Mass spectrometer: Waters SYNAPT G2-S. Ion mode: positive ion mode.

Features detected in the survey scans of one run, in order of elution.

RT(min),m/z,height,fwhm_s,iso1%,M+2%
0.61,100.076,1.6e3,49,-,-
0.75,219.048,1.2e3,20,-,-
0.75,241.030,9.4e2,48,-,-
0.75,196.963,5.2e2,45,-,-
0.83,378.930,1.7e3,12,-,-
0.83,394.907,1.6e3,15,-,-
0.83,265.084,1.3e3,20,-,-
0.83,247.140,9.2e2,15,-,-
0.83,275.073,5.4e2,17,-,-
0.83,173.044,4.3e2,24,-,-
0.89,231.160,1.4e3,40,-,-
0.89,241.080,1.4e3,12,-,-
0.89,409.019,1.1e3,24,-,-
0.89,250.960,1.1e3,43,-,-
0.89,156.065,8.0e2,15,-,-
0.89,187.108,7.8e2,20,-,-
0.89,319.088,5.1e2,23,-,-
0.94,226.119,1.9e3,15,-,-
0.94,349.139,1.3e3,16,-,-
0.94,201.073,1.1e3,20,-,-
0.94,186.992,9.4e2,12,-,-
0.94,228.084,9.1e2,28,-,-
0.94,361.008,6.5e2,16,-,-
1.02,182.068,1.8e3,20,-,-
1.02,197.006,1.7e3,12,-,-
1.02,248.149,1.5e3,20,-,-
1.02,284.074,1.4e3,16,-,-
1.02,261.093,1.4e3,28,-,-
1.02,230.081,1.4e3,16,-,-
1.02,383.094,1.3e3,20,-,-
1.02,366.040,1.3e3,20,-,-
1.02,261.144,1.2e3,20,-,-
1.02,218.988,1.2e3,24,-,-
1.02,230.113,1.1e3,25,-,-
1.02,227.102,8.3e2,28,-,-
1.02,286.072,7.5e2,20,-,-
1.02,329.083,6.0e2,36,-,-
1.08,220.119,1.9e3,20,-,-
1.08,124.991,1.8e3,28,-,-
1.08,116.107,1.7e3,13,-,-
1.08,354.129,1.1e3,16,-,-
1.08,213.124,1.1e3,35,-,-
1.08,310.101,7.9e2,23,-,-
1.08,152.986,3.1e2,20,-,-
1.16,171.113,1.8e3,12,-,-
1.16,255.073,1.8e3,13,-,-
1.16,157.097,1.8e3,13,-,-
1.16,229.032,1.3e3,21,-,-
1.16,303.072,1.1e3,28,-,-
1.16,366.177,1.1e3,16,-,-
1.16,154.062,9.5e2,32,-,-
1.16,288.144,9.0e2,32,-,-
1.16,172.097,8.7e2,16,-,-
1.16,280.091,7.9e2,33,-,-
1.16,169.098,6.6e2,16,-,-
1.16,193.930,5.1e2,28,-,-
1.16,235.079,4.6e2,25,-,-
1.22,184.097,1.7e3,16,-,-
1.22,384.187,1.7e3,33,-,-
1.22,164.107,1.1e3,23,-,-
1.22,308.085,1.1e3,28,-,-
1.22,171.062,7.7e2,28,-,-
1.22,176.043,7.2e2,25,-,-
1.22,151.039,6.6e2,25,-,-
1.22,110.009,3.2e2,20,-,-
1.30,153.054,1.7e3,20,-,-
1.30,269.160,6.8e2,23,-,-
1.30,100.957,3.1e2,25,-,-
1.36,143.002,1.2e3,16,-,-
1.36,151.061,9.0e2,15,-,-
1.36,332.139,5.9e2,41,-,-
1.41,167.032,1.8e3,16,-,-
1.41,165.016,1.7e3,12,-,-
1.41,285.027,1.6e3,20,-,-
1.41,251.137,1.5e3,23,-,-
1.41,243.082,1.3e3,25,-,-
1.41,357.103,9.7e2,20,-,-
1.41,287.100,8.1e2,61,-,-
1.41,137.024,5.6e2,20,-,-
1.49,423.085,1.0e3,15,-,-
1.49,243.073,9.8e2,12,-,-
1.49,429.097,8.0e2,36,-,-
1.49,309.082,6.2e2,40,-,-
1.49,115.966,3.0e2,36,-,-
1.55,169.061,1.2e3,23,-,-
1.55,227.053,9.3e2,16,-,-
1.55,137.988,9.3e2,36,-,-
1.63,413.265,8.7e2,53,-,-
1.69,201.074,1.4e3,32,-,-
1.69,210.074,1.3e3,20,-,-
1.77,310.128,1.4e3,12,-,-
1.77,124.076,1.3e3,12,-,-
1.77,259.078,1.2e3,29,-,-
1.77,357.079,1.1e3,20,-,-
1.83,183.064,1.8e3,29,-,-
1.83,140.070,1.7e3,40,-,-
1.83,241.069,1.6e3,20,-,-
1.83,297.093,1.6e3,25,-,-
1.83,226.069,1.6e3,29,-,-
1.83,182.118,1.5e3,24,-,-
1.89,330.135,1.9e3,49,-,-
1.89,222.112,1.7e3,29,-,-
1.89,265.068,1.6e3,41,-,-
1.89,186.020,1.5e3,37,-,-
1.89,224.128,1.3e3,33,-,-
1.89,285.093,1.2e3,36,-,-
1.97,383.095,1.9e3,41,-,-
1.97,215.089,1.8e3,25,-,-
1.97,252.123,1.8e3,21,-,-
1.97,199.095,1.8e3,41,-,-
1.97,359.131,1.7e3,37,-,-
1.97,227.138,1.7e3,21,-,-
1.97,266.101,1.6e3,33,-,-
1.97,169.049,1.5e3,29,-,-
1.97,410.106,1.4e3,29,-,-
1.97,290.101,1.4e3,37,-,-
1.97,133.065,1.3e3,66,-,-
1.97,121.065,1.3e3,50,-,-
1.97,396.128,1.2e3,25,-,-
1.97,267.083,1.2e3,29,-,-
1.97,295.078,1.2e3,29,-,-
1.97,162.022,1.1e3,44,-,-
2.03,392.098,1.7e3,24,-,-
2.03,232.096,1.6e3,17,-,-
2.03,234.113,1.4e3,21,-,-
2.03,306.135,1.3e3,42,-,-
2.03,122.026,1.3e3,53,-,-
2.03,205.048,1.3e3,36,-,-
2.03,417.137,1.2e3,24,-,-
2.11,167.071,1.7e3,41,-,-
2.11,145.102,1.7e3,21,-,-
2.11,280.117,1.6e3,21,-,-
2.11,181.086,1.6e3,25,-,-
2.11,250.107,1.5e3,33,-,-
2.11,313.125,1.3e3,33,-,-
2.11,354.082,1.2e3,37,-,-
2.17,235.058,1.9e3,29,-,-
2.17,183.101,1.7e3,53,-,-
2.17,105.070,1.7e3,74,-,-
2.17,121.101,1.7e3,49,-,-
2.17,233.079,1.6e3,66,-,-
2.17,211.095,1.6e3,29,-,-
2.17,276.124,1.5e3,24,-,-
2.17,103.055,1.3e3,37,-,-
2.17,161.060,1.0e3,89,-,-
2.25,340.102,1.7e3,36,-,-
2.25,174.055,1.6e3,58,-,-
2.31,355.100,1.8e3,37,-,-
2.31,441.136,1.2e3,90,-,-
2.37,161.096,1.2e3,29,-,-
2.37,443.152,1.0e3,46,-,-
2.37,209.154,7.4e2,37,-,-
2.45,435.089,1.8e3,22,-,-
2.45,253.105,1.6e3,32,-,-
2.45,189.091,1.5e3,106,-,-
2.45,203.070,1.4e3,41,-,-
2.45,449.104,1.4e3,29,-,-
2.45,261.074,1.2e3,29,-,-
2.45,277.106,8.9e2,20,-,-
2.45,273.074,8.0e2,22,-,-
2.45,453.172,7.4e2,54,-,-
2.51,429.172,1.4e3,24,-,-
2.51,293.135,1.3e3,29,-,-
2.51,291.121,1.3e3,34,-,-
2.51,235.095,1.2e3,42,-,-
2.51,195.100,1.2e3,49,-,-
2.51,177.091,1.2e3,61,-,-
2.51,297.129,1.0e3,32,-,-
2.51,325.163,9.4e2,22,-,-
2.51,322.126,9.1e2,20,-,-
2.51,267.157,8.7e2,42,-,-
2.51,261.110,8.2e2,37,-,-
2.59,193.121,1.7e3,37,-,-
2.59,107.086,1.3e3,49,-,-
2.65,433.108,1.6e3,41,-,-
2.65,159.117,1.2e3,44,-,-
2.65,161.133,1.1e3,52,-,-
2.65,237.111,7.3e2,49,-,-
2.73,421.147,1.5e3,62,-,-
2.73,337.163,7.8e2,62,-,-
2.79,239.126,1.7e3,17,-,-
2.79,229.119,7.9e2,25,-,-
2.85,274.106,1.3e3,45,-,-
2.93,151.112,6.4e2,49,-,-
2.93,261.131,3.9e2,73,-,-
2.99,463.119,1.9e3,49,-,-
2.99,166.085,1.5e3,37,-,-
2.99,287.087,6.4e2,40,-,-
3.07,263.088,1.2e3,24,-,-
3.07,219.063,1.1e3,21,-,-
3.07,465.172,8.4e2,62,-,-
3.07,276.125,5.7e2,29,-,-
3.07,219.174,5.6e2,60,-,-
3.07,224.030,5.5e2,32,-,-
3.13,513.136,1.8e3,32,-,-
3.13,405.115,1.7e3,86,-,-
3.13,323.157,1.5e3,24,-,-
3.13,247.094,1.3e3,37,-,-
3.13,286.108,1.1e3,28,-,-
3.13,173.096,7.9e2,37,-,-
3.13,205.122,6.8e2,52,-,-
3.13,143.086,5.7e2,45,-,-
3.13,415.138,5.1e2,25,-,-
3.13,283.116,3.0e2,17,-,-
3.21,351.103,1.2e3,61,-,-
3.21,243.064,6.6e2,41,-,-
3.26,245.078,1.6e3,73,-,-
3.26,309.080,6.8e2,68,-,-
3.26,241.142,4.4e2,28,-,-
3.26,389.122,3.7e2,40,-,-
3.32,259.095,1.1e3,35,-,-
3.32,291.120,1.0e3,17,-,-
3.32,697.907,7.9e2,15,-,-
3.32,232.099,7.3e2,28,-,-
3.32,293.171,6.2e2,28,-,-
3.40,450.177,1.8e3,35,-,-
3.40,429.185,1.5e3,20,-,-
3.40,269.136,1.5e3,57,-,-
3.40,447.196,8.9e2,28,-,-
3.40,492.617,4.9e2,60,-,-
3.40,123.118,4.0e2,37,-,-
3.46,401.142,9.3e2,40,-,-
3.46,307.150,8.1e2,48,-,-
3.46,179.991,5.6e2,53,-,-
3.46,271.096,4.8e2,32,-,-
3.46,309.165,4.2e2,32,-,-
3.46,189.055,3.3e2,37,-,-
3.46,201.057,3.2e2,61,-,-
3.54,191.107,1.6e3,25,-,-
3.54,191.143,1.6e3,45,-,-
3.54,283.086,1.2e3,24,-,-
3.60,165.054,1.9e3,20,-,-
3.60,505.127,1.9e3,12,-,-
3.60,231.101,1.8e3,20,-,-
3.60,221.117,1.2e3,20,-,-
3.60,394.196,1.1e3,25,-,-
3.60,261.075,7.7e2,28,-,-
3.60,341.408,5.5e2,37,-,-
3.68,477.135,1.1e3,48,-,-
3.68,215.106,9.7e2,25,-,-
3.68,153.022,6.4e2,48,-,-
3.68,426.759,5.0e2,37,-,-
3.68,279.157,4.6e2,73,-,-
3.68,114.971,4.2e2,45,-,-
3.68,181.933,4.0e2,37,-,-
3.68,309.938,3.0e2,25,-,-
3.74,199.180,1.6e3,17,-,-
3.74,421.111,1.5e3,23,-,-
3.74,263.088,1.4e3,17,-,-
3.74,405.111,1.3e3,17,-,-
3.74,253.140,1.0e3,28,-,-
3.74,443.153,1.0e3,25,-,-
3.74,369.968,8.3e2,80,-,-
3.74,281.069,5.2e2,23,-,-
3.74,335.148,4.4e2,20,-,-
3.79,423.126,1.4e3,28,-,-
3.79,369.713,8.6e2,40,-,-
3.79,277.142,8.2e2,32,-,-
3.87,369.715,1.4e3,108,-,-
3.87,136.932,9.4e2,178,-,-
3.87,214.917,6.7e2,65,-,-
3.87,277.106,6.0e2,28,-,-
3.87,110.009,3.8e2,44,-,-
3.93,399.161,1.8e3,32,-,-
3.93,215.127,1.6e3,13,-,-
3.93,435.196,1.2e3,25,-,-
3.93,147.044,8.6e2,25,-,-
3.93,563.246,4.6e2,20,-,-
4.01,140.068,1.9e3,80,-,-
4.01,234.082,1.1e3,12,-,-
4.01,221.116,9.3e2,17,-,-
4.01,271.151,8.9e2,17,-,-
4.01,153.055,6.8e2,57,-,-
4.01,138.055,5.0e2,28,-,-
4.07,287.202,1.5e3,25,-,-
4.07,221.154,4.9e2,28,-,-
4.07,193.131,4.3e2,161,-,-
4.15,163.112,1.9e3,15,-,-
4.15,128.062,1.8e3,28,-,-
4.15,145.102,1.7e3,32,-,-
4.15,171.080,1.6e3,32,-,-
4.15,157.101,1.4e3,28,-,-
4.15,131.086,1.3e3,15,-,-
4.15,141.071,1.2e3,41,-,-
4.15,235.095,1.2e3,37,-,-
4.15,426.508,1.1e3,88,-,-
4.15,115.039,1.0e3,50,-,-
4.15,109.101,9.2e2,48,-,-
4.15,179.064,8.9e2,28,-,-
4.15,110.976,8.3e2,33,-,-
4.15,151.113,8.0e2,45,-,-
4.15,427.192,6.4e2,37,-,-
4.15,207.137,6.0e2,32,-,-
4.15,217.086,5.9e2,28,-,-
4.21,415.143,1.8e3,41,-,-
4.21,205.122,1.4e3,41,-,-
4.21,177.127,1.3e3,28,-,-
4.21,132.081,1.1e3,28,-,-
4.21,115.055,9.3e2,33,-,-
4.21,383.079,9.3e2,28,-,-
4.21,158.997,7.4e2,37,-,-
4.21,263.126,6.0e2,37,-,-
4.21,339.177,5.1e2,33,-,-
4.27,469.201,1.8e3,20,-,-
4.27,283.115,9.6e2,24,-,-
4.27,269.104,9.3e2,24,-,-
4.27,251.095,9.2e2,20,-,-
4.27,273.108,6.6e2,52,-,-
4.27,191.072,6.5e2,37,-,-
4.27,239.088,2.9e2,76,-,-
4.35,233.152,1.3e3,17,-,-
4.35,161.133,4.6e2,25,-,-
4.41,453.104,1.8e3,53,-,-
4.41,163.075,1.4e3,25,-,-
4.41,301.162,1.3e3,28,-,-
4.41,175.112,1.2e3,37,-,-
4.41,217.122,8.1e2,52,-,-
4.41,309.167,6.9e2,28,-,-
4.41,152.986,6.6e2,61,-,-
4.41,181.086,6.1e2,20,-,-
4.41,307.150,5.8e2,36,-,-
4.41,274.145,5.2e2,32,-,-
4.49,307.112,5.2e2,36,-,-
4.49,142.966,4.3e2,32,-,-
4.54,138.964,8.0e2,133,-,-
4.54,301.142,2.6e2,60,-,-
4.62,191.143,1.2e3,28,-,-
4.62,236.938,6.9e2,133,-,-
4.62,218.928,6.8e2,120,-,-
4.62,192.948,5.8e2,48,-,-
4.62,220.112,4.4e2,80,-,-
4.62,269.909,4.4e2,40,-,-
4.68,165.090,1.5e3,20,-,-
4.68,426.256,1.2e3,98,28,-
4.68,259.095,4.4e2,16,-,-
4.68,237.110,3.1e2,36,-,-
4.68,177.958,2.6e2,56,-,-
4.68,188.938,2.4e2,32,-,-
4.68,159.958,2.3e2,32,-,-
4.74,385.146,1.7e3,15,-,-
4.74,369.964,8.6e2,65,-,-
4.74,411.198,6.9e2,36,-,-
4.74,209.929,4.8e2,73,-,-
4.74,224.029,2.9e2,51,-,-
4.82,105.955,2.5e2,33,-,-
4.82,287.916,2.3e2,23,-,-
4.87,191.940,9.8e2,138,-,-
4.87,209.117,9.7e2,16,-,-
4.87,289.103,9.4e2,20,-,-
4.87,370.219,8.2e2,44,-,-
4.87,271.204,5.4e2,25,-,-
4.87,469.168,4.4e2,36,-,-
4.87,181.074,2.9e2,32,-,-
4.87,629.494,2.0e2,28,-,-
4.95,283.086,1.4e3,25,-,-
4.95,309.936,5.8e2,76,-,-
4.95,387.237,4.0e2,80,-,-
4.95,203.143,3.6e2,53,-,-
4.95,290.857,3.0e2,43,-,-
4.95,261.133,2.8e2,28,-,-
5.01,317.148,9.4e2,28,-,-
5.01,217.158,9.4e2,28,-,-
5.01,239.059,8.7e2,63,-,-
5.01,149.023,5.6e2,23,-,-
5.01,116.976,5.4e2,41,-,-
5.01,137.096,4.8e2,64,-,-
5.09,133.065,1.4e3,23,-,-
5.09,112.956,7.8e2,129,-,-
5.09,158.962,6.3e2,56,-,-
5.09,166.959,5.3e2,136,-,-
5.09,279.156,4.0e2,20,-,-
5.09,227.884,3.9e2,73,-,-
5.09,220.935,3.4e2,49,-,-
5.09,199.026,3.1e2,23,-,-
5.09,111.969,3.0e2,64,-,-
5.09,207.985,2.6e2,36,-,-
5.15,102.014,1.1e3,84,-,-
5.15,214.917,1.0e3,93,-,-
5.15,151.922,8.1e2,53,-,-
5.15,156.890,7.7e2,101,-,-
5.15,149.060,6.0e2,20,-,-
5.15,179.990,5.8e2,76,-,-
5.15,754.988,3.4e2,32,-,-
5.15,216.941,3.1e2,76,-,-
5.15,134.942,3.0e2,56,-,-
5.21,116.975,5.6e2,170,-,-
5.21,130.967,5.5e2,149,-,-
5.21,124.087,4.4e2,41,-,-
5.21,117.935,4.0e2,84,-,-
5.21,161.058,3.2e2,16,-,-
5.21,183.116,2.1e2,28,-,-
5.29,223.094,1.5e3,28,-,-
5.29,431.186,1.0e3,32,-,-
5.29,209.939,5.2e2,64,-,-
5.29,107.049,4.0e2,20,-,-
5.29,282.219,2.8e2,40,-,-
5.34,167.917,8.2e2,166,-,-
5.34,250.899,8.1e2,101,-,-
5.34,341.207,6.3e2,113,-,-
5.34,410.149,4.3e2,40,-,-
